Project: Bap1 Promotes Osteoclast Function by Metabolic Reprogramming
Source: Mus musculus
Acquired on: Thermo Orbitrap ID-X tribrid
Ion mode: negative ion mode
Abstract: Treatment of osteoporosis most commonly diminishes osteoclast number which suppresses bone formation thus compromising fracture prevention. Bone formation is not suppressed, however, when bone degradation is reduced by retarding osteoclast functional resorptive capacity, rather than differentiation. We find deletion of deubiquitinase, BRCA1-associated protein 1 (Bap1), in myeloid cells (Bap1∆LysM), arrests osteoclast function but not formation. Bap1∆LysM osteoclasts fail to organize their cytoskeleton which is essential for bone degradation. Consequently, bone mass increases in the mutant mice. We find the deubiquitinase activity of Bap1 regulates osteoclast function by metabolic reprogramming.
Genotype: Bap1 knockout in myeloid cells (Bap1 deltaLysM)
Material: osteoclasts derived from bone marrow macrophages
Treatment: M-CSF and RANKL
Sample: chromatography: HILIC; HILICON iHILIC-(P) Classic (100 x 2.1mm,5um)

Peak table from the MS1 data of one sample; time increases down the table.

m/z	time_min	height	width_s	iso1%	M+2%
350.109	4.52	9.9e3	11	-	-
686.145	4.52	5.7e3	9	-	-
256.094	4.52	4.8e3	8	-	-
342.567	4.52	3.7e3	7	-	-
242.115	4.55	7.9e3	11	-	-
146.082	4.55	3.2e3	9	-	-
93.045	4.55	1.5e3	15	-	-
117.019	4.59	2.1e4	9	-	-
182.057	4.59	1.3e4	9	-	-
91.967	4.59	4.3e3	33	-	-
331.126	4.59	3.9e3	8	-	-
152.996	4.59	3.0e3	17	-	-
425.125	4.59	2.8e3	15	-	-
142.973	4.62	3.9e4	26	-	-
157.098	4.62	8.5e3	13	-	-
208.029	4.62	4.1e3	9	-	-
226.083	4.62	3.8e3	7	-	-
152.048	4.62	3.7e3	7	-	-
184.109	4.62	3.6e3	15	-	-
220.086	4.62	3.3e3	13	-	-
229.048	4.62	2.4e3	15	-	-
330.040	4.62	1.7e3	13	-	-
103.023	4.62	1.3e3	15	-	-
124.007	4.65	4.1e4	9	-	-
75.009	4.65	2.0e4	37	-	-
94.983	4.65	1.6e3	9	-	-
87.973	4.68	3.7e4	11	-	-
129.067	4.68	4.3e3	7	-	-
241.119	4.68	3.3e3	7	-	-
366.104	4.68	2.5e3	7	-	-
187.097	4.71	2.8e4	20	12	-
152.048	4.71	2.8e4	9	-	-
255.075	4.71	2.5e4	9	9	29
360.072	4.71	1.2e4	7	-	-
157.036	4.71	9.9e3	11	-	-
74.940	4.71	9.8e3	44	-	-
154.045	4.71	9.7e3	9	-	-
174.964	4.71	6.7e3	81	-	-
111.056	4.71	6.7e3	9	-	-
157.062	4.71	5.9e3	7	-	-
295.107	4.71	3.6e3	7	-	-
223.024	4.71	3.2e3	13	-	-
191.092	4.71	3.1e3	5	-	-
282.033	4.71	2.9e3	7	-	-
410.114	4.71	2.9e3	11	-	-
125.097	4.71	2.9e3	11	-	-
311.168	4.71	2.3e3	15	-	-
361.008	4.71	1.8e3	9	-	-
117.039	4.71	1.8e3	22	-	-
223.074	4.71	1.6e3	11	-	-
103.999	4.71	1.5e3	15	-	-
319.097	4.74	4.7e4	7	-	-
208.935	4.74	3.8e4	18	-	-
150.033	4.74	1.7e4	9	-	-
267.074	4.74	1.5e4	7	-	-
179.056	4.74	1.4e4	7	-	-
210.932	4.74	1.4e4	18	-	-
283.030	4.74	1.1e4	9	-	-
685.204	4.74	9.2e3	5	-	-
342.096	4.74	8.1e3	9	33	-
149.045	4.74	7.6e3	7	-	-
581.291	4.74	5.3e3	7	-	-
207.051	4.74	5.1e3	13	-	-
615.260	4.74	4.6e3	7	-	-
248.979	4.74	4.2e3	39	-	-
209.934	4.74	3.9e3	11	-	-
232.925	4.74	3.9e3	18	-	-
286.912	4.74	3.6e3	13	-	-
346.162	4.74	3.6e3	9	-	-
216.025	4.74	2.7e3	24	-	-
176.952	4.74	2.2e3	26	-	-
125.001	4.74	2.1e3	13	-	-
287.136	4.74	2.0e3	13	-	-
197.022	4.74	1.9e3	16	-	-
407.989	4.74	1.3e3	20	-	-
88.004	4.77	1.9e4	7	-	-
382.082	4.77	1.0e4	9	-	-
214.028	4.77	8.3e3	29	-	-
128.034	4.77	5.9e3	13	-	-
685.195	4.77	5.0e3	5	-	-
176.961	4.77	2.6e3	20	-	-
164.996	4.77	2.1e3	20	-	-
136.033	4.80	1.6e4	9	-	-
288.778	4.80	1.4e4	41	-	-
212.023	4.80	1.4e4	9	-	-
195.010	4.80	1.3e4	11	-	-
163.025	4.80	1.0e4	12	-	-
227.104	4.80	6.3e3	14	-	-
433.194	4.80	4.7e3	11	-	-
290.776	4.80	4.0e3	29	-	-
114.031	4.80	2.0e3	7	-	-
354.986	4.80	1.8e3	28	-	-
293.207	4.80	1.6e3	43	-	-
186.114	4.80	1.5e3	39	-	-
193.013	4.83	3.9e4	11	-	-
89.970	4.83	3.1e4	28	-	-
195.976	4.83	2.4e4	29	-	-
164.012	4.83	2.0e4	31	-	-
125.946	4.83	2.0e4	29	-	-
193.979	4.83	1.9e4	29	-	-
123.949	4.83	1.9e4	14	-	-
144.970	4.83	1.7e4	18	-	-
108.920	4.83	1.0e4	29	-	-
106.923	4.83	8.8e3	35	-	-
127.943	4.83	6.5e3	28	-	-
307.114	4.83	5.6e3	11	-	-
178.949	4.83	3.8e3	22	-	-
218.103	4.83	3.6e3	11	-	-
199.805	4.83	2.7e3	16	-	-
299.986	4.83	1.8e3	15	-	-
102.020	4.86	3.7e4	41	-	-
94.925	4.86	2.7e4	11	-	-
87.009	4.86	1.8e4	31	-	-
197.973	4.86	1.4e4	28	-	-
376.118	4.86	1.3e4	7	-	-
169.009	4.86	1.1e4	7	-	-
166.009	4.86	8.0e3	20	-	-
212.979	4.86	2.8e3	12	-	-
75.009	4.89	3.7e4	26	-	-
117.019	4.89	3.3e4	33	6	-
80.965	4.89	3.1e4	9	-	-
110.976	4.89	2.5e4	7	-	-
287.052	4.89	1.3e4	7	-	-
131.035	4.89	1.2e4	28	-	-
302.136	4.89	1.2e4	12	-	-
332.146	4.89	1.1e4	7	-	-
118.992	4.89	1.0e4	34	-	-
161.057	4.89	9.6e3	7	-	-
141.030	4.89	9.2e3	10	-	-
152.012	4.89	8.0e3	5	-	-
152.996	4.89	7.8e3	9	-	-
196.074	4.89	6.7e3	7	-	-
373.173	4.89	6.7e3	7	-	-
143.046	4.89	5.4e3	7	-	-
153.006	4.89	5.2e3	12	-	-
160.061	4.89	4.3e3	18	-	-
150.042	4.89	3.6e3	9	-	-
283.082	4.89	3.4e3	9	-	-
262.039	4.89	2.8e3	9	-	-
144.992	4.89	2.7e3	14	-	-
163.061	4.89	2.2e3	16	-	-
74.025	4.92	4.3e4	20	-	-
132.868	4.92	3.9e4	23	-	-
88.004	4.92	3.8e4	21	-	-
391.571	4.92	2.1e4	7	-	-
211.001	4.92	2.0e4	12	-	-
348.087	4.92	1.8e4	7	-	-
144.030	4.92	1.3e4	9	-	-
272.089	4.92	1.2e4	7	-	-
149.045	4.92	1.1e4	5	-	-
152.535	4.92	1.1e4	17	-	-
269.014	4.92	1.0e4	7	-	-
68.996	4.92	9.4e3	30	-	-
133.052	4.92	8.1e3	25	-	-
215.056	4.92	8.0e3	7	-	-
203.093	4.92	7.8e3	19	-	-
113.024	4.92	6.2e3	11	-	-
184.061	4.92	5.7e3	11	-	-
134.061	4.92	5.6e3	33	-	-
215.093	4.92	5.2e3	7	-	-
213.077	4.92	5.1e3	5	-	-
84.009	4.92	4.7e3	9	-	-
144.067	4.92	4.7e3	18	-	-
194.046	4.92	4.5e3	27	-	-
378.098	4.92	4.0e3	7	-	-
138.020	4.92	3.6e3	11	-	-
98.968	4.92	3.5e3	9	-	-
162.839	4.92	3.2e3	16	-	-
149.024	4.92	2.8e3	11	-	-
192.067	4.92	2.7e3	24	-	-
72.993	4.92	2.1e3	21	-	-
288.120	4.95	1.8e4	7	-	-
201.077	4.95	6.1e3	7	-	-
377.123	4.95	6.0e3	7	-	-
156.030	4.95	4.2e3	14	-	-
217.108	4.95	3.8e3	11	-	-
133.041	4.95	3.4e3	18	-	-
137.024	4.95	3.3e3	18	-	-
167.837	4.95	3.1e3	14	-	-
96.960	4.95	3.1e3	12	-	-
199.098	4.95	2.9e3	11	-	-
140.035	4.95	2.6e3	11	-	-
78.959	4.95	2.0e3	12	-	-
341.146	4.97	4.5e4	7	-	-
131.046	4.97	1.0e4	7	-	-
102.056	4.97	6.6e3	38	-	-
130.087	5.00	4.7e4	20	-	-
554.150	5.00	4.5e4	7	-	-
98.025	5.00	4.1e4	15	-	-
281.249	5.00	3.6e4	15	20	-
176.056	5.00	3.4e4	7	-	-
126.905	5.00	3.0e4	22	-	-
91.030	5.00	2.3e4	15	-	-
279.233	5.00	2.2e4	12	-	-
114.936	5.00	2.1e4	22	-	-
143.035	5.00	2.0e4	19	-	-
412.073	5.00	2.0e4	13	-	-
316.080	5.00	2.0e4	7	-	-
125.899	5.00	1.7e4	17	-	-
125.900	5.00	1.7e4	24	-	-
148.040	5.00	1.5e4	17	-	-
146.046	5.00	1.4e4	26	-	-
136.863	5.00	1.3e4	74	-	-
129.056	5.00	1.2e4	20	-	-
179.997	5.00	1.2e4	8	-	-
103.040	5.00	1.1e4	15	-	-
185.082	5.00	1.1e4	12	-	-
241.218	5.00	1.1e4	15	-	-
174.986	5.00	1.0e4	12	-	-
174.957	5.00	1.0e4	15	-	-
114.020	5.00	9.6e3	17	-	-
237.125	5.00	9.1e3	20	-	-
123.056	5.00	8.6e3	12	-	-
96.009	5.00	8.4e3	20	-	-
126.031	5.00	8.2e3	21	-	-
236.106	5.00	8.0e3	12	-	-
157.123	5.00	8.0e3	20	-	-
146.025	5.00	8.0e3	12	-	-
221.155	5.00	7.8e3	15	-	-
109.041	5.00	7.2e3	19	-	-
229.072	5.00	7.0e3	19	-	-
71.014	5.00	6.7e3	13	-	-
86.025	5.00	5.2e3	15	-	-
118.030	5.00	5.2e3	17	-	-
173.497	5.03	4.5e4	12	-	-
293.176	5.03	4.4e4	19	24	-
98.061	5.03	4.4e4	5	-	-
173.495	5.03	4.2e4	10	-	-
116.035	5.03	4.2e4	40	-	-
77.025	5.03	3.5e4	10	-	-
93.009	5.03	3.5e4	15	-	-
639.186	5.03	2.9e4	10	-	-
220.083	5.03	2.8e4	8	-	-
134.047	5.03	2.6e4	20	-	-
99.020	5.03	2.5e4	19	-	-
519.187	5.03	2.2e4	8	-	-
96.977	5.03	2.1e4	10	-	-
270.813	5.03	1.6e4	10	-	-
93.001	5.03	1.3e4	24	-	-
116.934	5.03	1.2e4	20	-	-
269.212	5.03	1.2e4	12	-	-
269.249	5.03	1.2e4	10	-	-
68.014	5.03	1.2e4	13	-	-
118.051	5.03	1.2e4	21	-	-
154.302	5.03	1.1e4	7	-	-
124.040	5.03	1.1e4	13	-	-
69.009	5.03	1.1e4	10	-	-
157.051	5.03	1.0e4	17	-	-
82.030	5.03	9.9e3	13	-	-
366.057	5.03	9.8e3	10	-	-
116.025	5.03	9.1e3	17	-	-
125.036	5.03	9.0e3	15	-	-
199.170	5.03	8.9e3	15	-	-
297.244	5.03	8.2e3	13	-	-
189.077	5.03	8.1e3	12	-	-
303.233	5.03	8.0e3	15	-	-
145.051	5.03	7.4e3	52	-	-
161.046	5.03	7.3e3	24	-	-
158.082	5.03	7.2e3	19	-	-
107.025	5.03	7.1e3	22	-	-
245.093	5.03	7.0e3	13	-	-
143.071	5.03	6.7e3	17	-	-
239.140	5.03	6.0e3	17	-	-
141.020	5.03	6.0e3	17	-	-
205.072	5.03	6.0e3	15	-	-
142.041	5.03	5.5e3	13	-	-
81.046	5.03	5.3e3	15	-	-
99.045	5.03	4.7e3	19	-	-
469.204	5.06	4.3e4	8	-	-
308.118	5.06	4.0e4	8	-	-
101.024	5.06	3.6e4	12	-	-
112.052	5.06	3.3e4	13	-	-
95.980	5.06	2.9e4	12	-	-
227.202	5.06	2.3e4	13	-	-
308.121	5.06	2.3e4	7	-	-
778.311	5.06	2.1e4	7	-	-
119.035	5.06	1.9e4	12	-	-
334.095	5.06	1.9e4	10	-	-
948.292	5.06	1.7e4	7	-	-
326.065	5.06	1.6e4	7	-	-
110.025	5.06	1.3e4	10	-	-
127.015	5.06	1.2e4	29	-	-
100.040	5.06	1.1e4	15	-	-
77.014	5.06	1.1e4	13	-	-
205.160	5.06	9.6e3	8	-	-
77.276	5.06	9.4e3	8	-	-
106.041	5.06	8.8e3	17	-	-
126.056	5.06	8.7e3	12	-	-
171.103	5.06	8.7e3	17	-	-
164.035	5.06	8.2e3	13	-	-
91.040	5.06	8.0e3	19	-	-
171.066	5.06	8.0e3	20	-	-
90.010	5.06	7.7e3	20	-	-
325.184	5.06	7.4e3	13	-	-
115.040	5.06	7.3e3	22	-	-
118.041	5.06	6.9e3	22	-	-
92.022	5.06	5.9e3	20	-	-
201.113	5.06	5.7e3	21	-	-
153.030	5.06	5.5e3	17	-	-
136.040	5.06	5.4e3	19	-	-
154.087	5.06	5.3e3	17	-	-
123.902	5.09	4.4e4	22	-	-
130.931	5.09	2.2e4	20	-	-
142.051	5.09	2.0e4	19	-	-
130.051	5.09	1.6e4	20	-	-
159.066	5.09	1.3e4	19	-	-
253.217	5.09	1.2e4	15	-	-
121.029	5.09	1.1e4	20	-	-
96.971	5.09	7.9e3	19	-	-
624.194	5.09	7.7e3	12	-	-
82.041	5.09	7.4e3	20	-	-
73.029	5.09	7.1e3	19	-	-
164.072	5.09	6.8e3	17	-	-
150.056	5.09	5.1e3	20	-	-
140.986	5.09	4.9e3	12	-	-
181.070	5.11	4.4e4	13	-	-
163.040	5.11	2.1e4	5	-	-
625.191	5.11	2.1e4	12	-	-
217.048	5.11	1.2e4	8	-	-
115.051	5.11	1.1e4	20	-	-
132.929	5.11	9.6e3	17	-	-
289.998	5.11	9.3e3	5	-	-
93.035	5.11	8.2e3	15	-	-
363.098	5.11	4.9e3	7	-	-
144.975	5.11	4.6e3	7	-	-
93.009	5.14	3.1e4	14	-	-
445.158	5.14	1.8e4	8	-	-
187.109	5.14	1.5e4	7	-	-
119.050	5.14	1.2e4	7	-	-
100.986	5.14	8.3e3	17	-	-
95.025	5.14	7.5e3	22	-	-
96.960	5.14	4.1e3	9	-	-
130.041	5.14	3.9e3	7	-	-
84.009	5.14	2.4e3	12	-	-
165.034	5.17	2.4e4	9	-	-
152.002	5.17	2.4e4	7	-	-
135.045	5.17	7.6e3	17	-	-
116.928	5.17	5.3e3	9	-	-
357.087	5.17	3.4e3	16	-	-
108.045	5.17	2.7e3	19	-	-
87.004	5.17	1.5e3	16	-	-
78.961	5.20	1.9e4	5	-	-
194.968	5.20	4.5e3	14	-	-
99.009	5.20	2.2e3	16	-	-
136.863	5.20	2.0e3	12	-	-
126.020	5.20	1.7e3	17	-	-
264.934	5.23	3.9e4	16	-	-
146.962	5.23	1.9e4	14	-	-
164.039	5.23	1.3e4	10	-	-
148.959	5.23	7.0e3	10	-	-
110.977	5.23	3.3e3	14	-	-
386.115	5.23	2.4e3	7	-	-
110.949	5.23	2.4e3	9	-	-
110.988	5.26	3.3e4	16	11	-
316.531	5.26	2.6e4	10	33	-
176.056	5.26	2.5e4	9	-	-
110.989	5.26	2.4e4	14	15	-
244.960	5.26	2.3e4	14	-	-
158.046	5.26	1.5e4	12	-	-
346.057	5.26	1.4e4	9	17	-
468.947	5.26	1.4e4	10	-	-
110.989	5.26	1.3e4	16	-	-
356.953	5.26	1.3e4	9	-	-
468.942	5.26	1.2e4	10	-	-
110.990	5.26	1.1e4	12	-	-
158.535	5.26	1.1e4	10	-	-
322.073	5.26	9.9e3	14	-	-
210.911	5.26	8.0e3	16	-	-
212.934	5.26	6.1e3	12	-	-
548.887	5.26	6.0e3	7	-	-
436.896	5.26	4.9e3	12	-	-
173.981	5.26	4.9e3	16	-	-
154.992	5.26	4.3e3	12	-	-
118.951	5.26	4.2e3	12	-	-
642.861	5.26	2.5e3	7	-	-
190.946	5.26	2.5e3	9	-	-
111.336	5.26	2.4e3	7	-	-
110.636	5.26	2.1e3	10	-	-
144.030	5.26	2.0e3	14	-	-
368.076	5.29	1.5e4	10	-	-
634.074	5.29	1.4e4	10	21	-
222.984	5.29	1.4e4	12	-	-
159.030	5.29	1.1e4	10	-	-
356.951	5.29	1.1e4	12	-	-
196.895	5.29	9.6e3	16	-	-
634.065	5.29	7.4e3	14	-	-
746.068	5.29	7.1e3	10	-	-
132.967	5.29	6.5e3	16	-	-
608.901	5.29	6.0e3	9	-	-
746.056	5.29	6.0e3	9	-	-
436.891	5.29	4.5e3	12	-	-
454.951	5.29	3.9e3	7	-	-
172.941	5.29	3.6e3	10	-	-
78.963	5.29	3.1e3	9	-	-
458.048	5.29	2.9e3	10	-	-
192.956	5.29	2.4e3	7	-	-
78.955	5.29	1.6e3	10	-	-
470.907	5.31	4.5e4	10	10	-
346.055	5.31	9.2e3	10	27	-
514.919	5.31	5.0e3	10	-	-
